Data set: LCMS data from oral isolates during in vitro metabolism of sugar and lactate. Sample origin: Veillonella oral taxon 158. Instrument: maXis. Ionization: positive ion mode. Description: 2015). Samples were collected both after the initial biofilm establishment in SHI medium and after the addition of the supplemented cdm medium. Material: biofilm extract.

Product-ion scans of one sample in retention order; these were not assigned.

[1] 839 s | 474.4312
moderate, 5-25%: 282.273, 311.313, 431.337, 435.342, 472.336, 472.402, 472.483
major, above 25% of base peak: 135.003, 310.308, 433.341

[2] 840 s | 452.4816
moderate, 5-25%: 154.010, 172.111, 239.172, 247.048, 249.113, 256.266, 312.331, 382.304, 385.185
major, above 25% of base peak: 452.479

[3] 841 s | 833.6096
moderate, 5-25%: 197.151, 217.103, 282.280, 430.062, 494.562, 588.525, 775.427, 831.561, 831.680
major, above 25% of base peak: 833.605

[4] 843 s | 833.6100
moderate, 5-25%: 116.053, 135.002, 150.125, 173.082, 179.179, 215.151, 265.952, 345.157, 830.500
major, above 25% of base peak: 833.605

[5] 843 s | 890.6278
moderate, 5-25%: 226.944, 266.095, 326.882, 403.270, 825.651, 888.505, 888.748
major, above 25% of base peak: 822.641, 823.640, 824.641

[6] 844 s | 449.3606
moderate, 5-25%: 136.021, 152.016, 168.996, 169.989, 179.989, 271.177, 381.306, 445.329
major, above 25% of base peak: 167.993, 449.358

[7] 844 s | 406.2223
moderate, 5-25%: 109.102, 168.993, 169.990, 202.980, 270.974, 339.146, 391.324, 404.304
major, above 25% of base peak: 167.994, 406.221

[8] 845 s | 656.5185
moderate, 5-25%: 196.118, 297.287, 315.006, 329.178, 587.543, 591.546, 614.459
major, above 25% of base peak: 150.128, 588.530, 589.535

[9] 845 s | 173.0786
moderate, 5-25%: 104.052, 144.096, 145.072, 146.083, 159.100, 160.099
major, above 25% of base peak: 173.078

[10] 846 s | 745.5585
moderate, 5-25%: 116.051, 151.132, 180.088, 189.144, 217.106, 375.956, 474.935, 619.839
major, above 25% of base peak: 150.127, 745.557

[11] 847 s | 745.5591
moderate, 5-25%: 129.996, 240.194, 471.346, 568.455, 577.444, 675.605, 709.374, 743.551
major, above 25% of base peak: 150.128, 745.554

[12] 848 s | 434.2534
moderate, 5-25%: 134.999, 156.988, 163.154, 168.993, 184.889, 228.951, 236.928, 366.127
major, above 25% of base peak: 167.994, 434.255

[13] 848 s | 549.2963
major, above 25% of base peak: 115.087, 150.125, 172.116, 310.329, 381.350, 415.361, 508.537, 546.500, 547.435, 547.493

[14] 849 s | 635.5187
moderate, 5-25%: 151.129, 362.937, 418.255, 593.475, 632.557, 633.427, 633.483, 633.608
major, above 25% of base peak: 150.128, 635.519

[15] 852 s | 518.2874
major, above 25% of base peak: 97.107, 158.964, 177.053, 182.057, 226.952, 475.390, 479.329, 516.455, 516.501, 518.286

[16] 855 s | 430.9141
moderate, 5-25%: 158.963, 169.011, 227.958, 296.943, 362.920, 428.423
major, above 25% of base peak: 167.994, 226.950, 390.369, 391.374

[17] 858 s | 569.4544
moderate, 5-25%: 150.132, 265.957, 282.281, 328.317, 530.533, 566.561, 567.417, 567.568
major, above 25% of base peak: 310.309, 569.454

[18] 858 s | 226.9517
major, above 25% of base peak: 90.979, 98.964, 111.117, 149.118, 169.082, 184.209, 185.102, 198.113, 223.757, 225.194

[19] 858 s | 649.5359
moderate, 5-25%: 164.148, 323.255, 582.856, 607.312, 609.485, 646.483, 647.466, 647.526
major, above 25% of base peak: 150.124, 649.536

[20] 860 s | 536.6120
moderate, 5-25%: 136.116, 150.130, 229.107, 259.257, 284.330, 495.358, 497.372, 533.469, 534.500
major, above 25% of base peak: 536.613

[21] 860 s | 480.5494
moderate, 5-25%: 150.130, 156.138, 242.289, 294.173, 310.305, 413.384, 432.426, 436.462
major, above 25% of base peak: 478.439, 480.546

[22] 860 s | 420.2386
moderate, 5-25%: 132.985, 166.980, 169.002, 189.122, 205.050, 247.019, 279.209, 403.354
major, above 25% of base peak: 167.994, 420.235

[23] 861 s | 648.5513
moderate, 5-25%: 151.132, 164.144, 339.250, 340.254, 359.219, 360.219, 645.489, 646.541
major, above 25% of base peak: 150.128, 648.557

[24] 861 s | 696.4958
moderate, 5-25%: 136.111, 226.946, 325.275, 406.954, 632.553, 693.458, 694.466, 696.501
major, above 25% of base peak: 150.129, 217.103

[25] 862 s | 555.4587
moderate, 5-25%: 150.127, 158.970, 226.956, 229.977, 313.324, 512.337, 552.553, 552.638, 553.395
major, above 25% of base peak: 555.459

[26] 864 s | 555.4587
moderate, 5-25%: 126.975, 150.129, 217.079, 230.200, 420.880, 511.395, 514.411, 515.414, 552.623
major, above 25% of base peak: 555.457

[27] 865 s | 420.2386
minor, below 5%: 149.027, 150.130, 199.151, 402.228
moderate, 5-25%: 166.987, 168.995, 169.989, 216.926
major, above 25% of base peak: 167.994, 420.239

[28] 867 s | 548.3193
moderate, 5-25%: 156.136, 249.076, 505.430, 545.478, 546.355, 546.505, 548.314
major, above 25% of base peak: 359.201, 360.201, 361.200

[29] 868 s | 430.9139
moderate, 5-25%: 150.125, 155.106, 158.965, 159.967, 167.994, 294.939, 348.017, 362.937, 429.340
major, above 25% of base peak: 226.951

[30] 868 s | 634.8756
moderate, 5-25%: 185.131, 430.918, 495.442, 632.558
major, above 25% of base peak: 150.127, 158.963, 226.952, 310.305, 362.926, 632.606

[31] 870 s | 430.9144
moderate, 5-25%: 90.977, 109.104, 165.146, 167.999, 176.972, 227.954, 294.936, 362.924
major, above 25% of base peak: 158.965, 226.953

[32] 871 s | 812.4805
moderate, 5-25%: 185.993, 745.503
major, above 25% of base peak: 150.126, 158.962, 184.073, 200.952, 226.950, 744.491, 810.603, 812.471
